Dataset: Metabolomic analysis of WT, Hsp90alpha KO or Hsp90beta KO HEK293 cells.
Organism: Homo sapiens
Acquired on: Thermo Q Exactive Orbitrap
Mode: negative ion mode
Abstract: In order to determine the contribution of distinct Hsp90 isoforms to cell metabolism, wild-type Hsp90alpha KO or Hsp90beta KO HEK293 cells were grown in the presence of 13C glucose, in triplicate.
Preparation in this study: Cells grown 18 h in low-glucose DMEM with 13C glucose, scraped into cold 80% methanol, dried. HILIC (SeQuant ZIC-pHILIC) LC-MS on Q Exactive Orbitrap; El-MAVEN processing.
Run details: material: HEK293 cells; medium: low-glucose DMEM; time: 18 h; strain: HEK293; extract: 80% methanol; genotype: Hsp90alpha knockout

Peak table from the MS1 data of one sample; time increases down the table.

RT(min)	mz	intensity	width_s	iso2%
4.52	119.031	3.5e4	16	-
4.59	192.067	1.0e5	32	-
4.70	155.002	1.9e5	22	-
4.72	241.119	5.9e4	25	-
4.79	173.002	4.1e4	17	-
4.81	89.052	4.6e4	18	-
4.81	169.992	3.6e4	20	-
4.81	139.017	3.4e4	9	-
4.83	158.119	6.1e4	26	-
4.83	209.045	3.2e4	25	-
4.85	186.150	4.2e4	24	-
4.85	119.039	3.6e4	36	-
4.87	87.045	1.5e5	40	-
4.87	230.140	3.3e4	18	-
4.90	188.093	7.6e4	22	-
4.92	192.061	3.2e5	21	-
4.92	290.161	4.7e4	21	-
4.92	119.030	3.5e4	16	-
4.94	248.013	9.9e4	22	-
4.94	172.040	5.7e4	21	-
4.94	272.057	5.4e4	22	-
4.94	249.063	4.8e4	24	-
4.94	275.032	4.3e4	21	-
4.96	212.036	3.7e4	20	-
4.96	250.010	3.3e4	25	-
4.98	191.058	1.3e5	22	-
4.98	192.050	7.8e4	21	-
4.98	119.039	3.8e4	30	-
5.03	178.051	2.4e5	21	-
5.05	119.031	3.1e4	8	-
5.14	227.140	3.8e4	50	-
5.20	119.030	3.7e4	15	-
5.25	150.948	3.8e4	209	-
5.27	119.031	3.9e4	13	-
5.29	146.966	2.6e5	195	-
5.29	155.002	2.0e5	39	-
5.29	134.895	8.7e4	16	-
5.34	293.055	3.4e4	20	-
5.36	257.078	1.9e5	20	-
5.36	101.981	3.2e4	263	-
5.40	119.039	3.9e4	39	-
5.40	328.984	3.7e4	34	-
5.42	222.937	8.2e4	215	-
5.47	113.049	3.3e4	14	-
5.53	176.039	1.3e5	18	-
5.53	227.087	1.2e5	17	-
5.53	305.054	4.5e4	19	-
5.53	119.039	3.9e4	60	-
5.58	117.056	2.8e5	36	-
5.58	146.028	4.3e4	18	-
5.62	203.002	4.0e5	15	-
5.62	265.094	1.8e5	18	-
5.66	242.080	3.5e4	125	-
5.66	310.059	3.3e4	23	-
5.68	147.066	1.1e5	16	-
5.68	334.104	8.7e4	21	-
5.68	252.101	4.4e4	18	-
5.68	360.128	4.1e4	19	-
5.68	336.083	4.0e4	16	-
5.70	158.119	3.4e5	18	-
5.70	134.074	7.1e4	18	-
5.70	188.093	4.6e4	19	-
5.70	119.031	4.2e4	36	-
5.72	276.145	2.9e5	18	-
5.72	172.134	2.9e5	18	-
5.72	358.148	2.2e5	19	-
5.72	216.124	2.1e5	18	-
5.72	232.155	1.6e5	16	-
5.72	279.039	4.1e4	18	-
5.72	313.022	3.7e4	19	-
5.72	209.060	3.5e4	15	-
5.72	231.018	3.4e4	15	-
5.72	262.130	3.2e4	14	-
5.74	202.108	1.7e5	18	-
5.74	130.988	5.0e4	20	-
5.74	206.049	4.4e4	13	-
5.74	493.277	3.6e4	10	-
5.74	344.132	3.4e4	16	-
5.76	127.001	3.5e5	261	-
5.76	155.032	2.1e5	19	-
5.76	142.996	5.9e4	29	-
5.76	298.127	3.6e4	19	-
5.76	284.111	3.3e4	21	-
5.79	243.062	5.0e4	16	-
5.81	135.012	8.1e4	15	-
5.87	144.103	9.8e4	22	-
5.87	187.109	4.3e4	22	-
5.89	195.087	1.8e5	15	-
5.89	308.073	1.0e5	17	-
5.91	305.099	4.2e5	15	-
5.91	151.061	2.1e5	23	-
5.91	177.023	3.3e4	13	-
5.93	327.081	8.3e4	15	-
5.93	291.083	4.2e4	15	-
5.93	119.031	3.8e4	37	-
5.95	409.084	5.3e4	15	-
6.02	227.087	1.7e5	14	-
6.02	176.981	5.9e4	119	-
6.04	132.982	7.0e4	41	-
6.04	134.895	6.5e4	10	-
6.04	167.066	5.8e4	16	-
6.04	338.998	5.0e4	32	-
6.04	217.119	4.4e4	17	-
6.04	203.042	3.2e4	14	-
6.06	116.972	3.4e5	246	-
6.08	118.970	1.1e5	240	-
6.08	135.031	8.2e4	18	-
6.08	187.010	5.4e4	84	-
6.11	274.962	9.3e4	34	-
6.11	178.973	5.5e4	41	-
6.11	178.978	3.8e4	190	-
6.13	181.009	2.7e5	145	-
6.13	99.006	2.4e5	106	-
6.13	119.030	4.2e4	17	-
6.15	381.009	1.1e5	31	-
6.15	345.015	4.0e4	29	-
6.15	320.971	3.1e4	26	-
6.17	246.981	1.3e5	36	-
6.17	256.996	9.0e4	36	-
6.17	222.937	8.1e4	35	-
6.17	365.031	6.9e4	23	-
6.17	356.965	6.2e4	31	-
6.17	286.974	3.7e4	32	-
6.19	192.958	1.6e5	117	-
6.19	283.028	1.3e5	35	-
6.19	263.012	7.5e4	36	-
6.19	198.975	5.3e4	37	-
6.19	463.012	4.8e4	25	-
6.19	284.990	3.9e4	72	-
6.19	176.072	3.9e4	18	-
6.22	299.006	2.8e5	37	-
6.22	143.991	1.3e5	40	-
6.22	202.987	1.1e5	128	-
6.22	305.023	9.0e4	35	-
6.22	468.198	7.0e4	16	-
6.22	194.955	5.0e4	44	-
6.22	219.977	4.6e4	42	-
6.22	226.083	4.2e4	22	-
6.24	204.970	9.6e4	36	-
6.24	328.984	4.2e4	34	-
6.24	258.984	3.8e4	34	-
6.26	223.020	2.8e5	51	-
6.26	352.105	4.7e4	57	-
6.26	280.978	4.0e4	37	-
6.28	276.959	3.3e4	30	-
6.30	146.966	1.9e5	42	-
6.32	462.022	3.1e4	19	-
6.35	155.002	2.0e5	47	-
6.35	274.037	5.1e4	20	-
6.35	249.992	4.6e4	16	-
6.37	253.093	8.4e4	16	-
6.37	187.109	7.1e4	16	-
6.37	253.002	4.8e4	18	-
6.37	486.066	4.2e4	19	-
6.37	277.011	3.3e4	9	-
6.39	404.064	1.4e5	21	-
6.39	277.046	5.9e4	15	-
6.39	240.496	3.2e4	11	-
6.41	162.023	1.6e5	14	-
6.41	259.113	1.0e5	15	-
6.41	388.086	7.2e4	19	-
6.41	164.030	5.6e4	15	-
6.41	386.036	3.8e4	17	-
6.41	161.056	3.8e4	12	-
6.43	249.049	1.2e5	19	-
6.43	117.066	1.0e5	14	-
6.43	164.126	5.8e4	15	-
6.43	272.125	3.3e4	6	-
6.45	248.054	1.6e5	21	-
6.45	164.081	1.2e5	14	-
6.45	298.016	6.9e4	18	-
6.45	227.080	5.6e4	15	-
6.45	145.242	3.7e4	7	-
6.45	344.051	3.2e4	9	-
6.47	328.078	2.5e5	18	-
6.47	286.067	1.5e5	17	-
6.47	262.048	9.9e4	16	-
6.47	411.141	8.2e4	14	-
6.47	280.050	7.6e4	17	-
6.47	380.019	6.3e4	17	-
6.47	329.151	5.9e4	11	-
6.47	410.080	5.2e4	22	-
6.47	515.138	3.9e4	11	-
6.47	186.815	3.4e4	7	-
6.47	591.127	3.3e4	11	-
6.47	238.004	3.2e4	11	-
6.49	204.064	3.7e5	16	-
6.49	222.030	3.6e5	20	34
6.49	322.061	3.4e5	16	-
6.49	165.069	1.7e5	16	-
6.49	433.135	1.2e5	14	-
6.49	232.059	1.2e5	17	-
6.49	304.033	7.9e4	17	-
6.49	200.048	5.4e4	12	-
6.49	145.239	4.7e4	5	-
6.49	119.039	4.6e4	52	-
6.49	368.070	4.2e4	21	-
6.49	409.091	3.6e4	12	-
6.49	485.077	3.5e4	14	-
6.49	493.143	3.5e4	10	-
